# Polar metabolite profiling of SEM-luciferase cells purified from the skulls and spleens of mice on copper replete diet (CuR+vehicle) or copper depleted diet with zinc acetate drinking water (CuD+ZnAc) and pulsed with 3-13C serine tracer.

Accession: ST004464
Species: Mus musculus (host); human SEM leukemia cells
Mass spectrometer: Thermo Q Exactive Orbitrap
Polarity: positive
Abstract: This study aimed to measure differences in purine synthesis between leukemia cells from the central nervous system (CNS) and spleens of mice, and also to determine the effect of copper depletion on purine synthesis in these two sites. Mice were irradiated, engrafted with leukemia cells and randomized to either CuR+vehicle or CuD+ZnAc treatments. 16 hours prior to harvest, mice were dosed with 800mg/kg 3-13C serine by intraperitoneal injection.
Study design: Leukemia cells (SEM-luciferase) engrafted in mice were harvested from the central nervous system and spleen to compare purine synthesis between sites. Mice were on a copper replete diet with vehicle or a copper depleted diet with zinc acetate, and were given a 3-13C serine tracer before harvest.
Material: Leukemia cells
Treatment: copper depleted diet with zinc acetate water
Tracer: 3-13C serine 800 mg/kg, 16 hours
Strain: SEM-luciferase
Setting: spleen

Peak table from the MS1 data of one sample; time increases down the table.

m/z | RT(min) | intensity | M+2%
816.542 | 1.66 | 3.8e5 | -
858.496 | 1.66 | 3.3e5 | -
675.642 | 1.66 | 3.2e5 | -
903.550 | 1.66 | 3.2e5 | -
119.081 | 1.66 | 3.0e5 | -
625.484 | 1.66 | 2.5e5 | -
840.544 | 1.68 | 7.0e5 | 23
834.495 | 1.68 | 6.3e5 | -
577.485 | 1.68 | 4.3e5 | -
784.480 | 1.68 | 2.7e5 | -
863.534 | 1.68 | 2.7e5 | -
599.468 | 1.68 | 2.2e5 | -
771.481 | 1.68 | 2.1e5 | -
100.509 | 1.68 | 1.7e5 | -
907.503 | 1.69 | 2.0e5 | -
902.546 | 1.71 | 7.1e5 | -
603.499 | 1.71 | 6.4e5 | -
658.505 | 1.71 | 6.4e5 | -
660.521 | 1.71 | 5.8e5 | -
810.492 | 1.71 | 5.4e5 | -
882.572 | 1.71 | 5.1e5 | -
686.538 | 1.71 | 5.0e5 | -
682.329 | 1.71 | 4.7e5 | -
876.529 | 1.71 | 4.3e5 | -
662.536 | 1.71 | 4.0e5 | -
885.518 | 1.71 | 3.9e5 | -
762.496 | 1.71 | 3.6e5 | -
684.522 | 1.71 | 3.3e5 | -
153.113 | 1.71 | 3.3e5 | -
533.315 | 1.71 | 3.0e5 | -
688.553 | 1.71 | 2.9e5 | -
859.501 | 1.71 | 2.8e5 | -
886.601 | 1.71 | 2.7e5 | -
710.537 | 1.71 | 2.4e5 | -
743.508 | 1.73 | 5.9e5 | -
902.366 | 1.73 | 5.6e5 | -
654.297 | 1.73 | 5.2e5 | -
634.506 | 1.73 | 5.0e5 | -
719.311 | 1.73 | 4.5e5 | -
778.541 | 1.73 | 3.8e5 | -
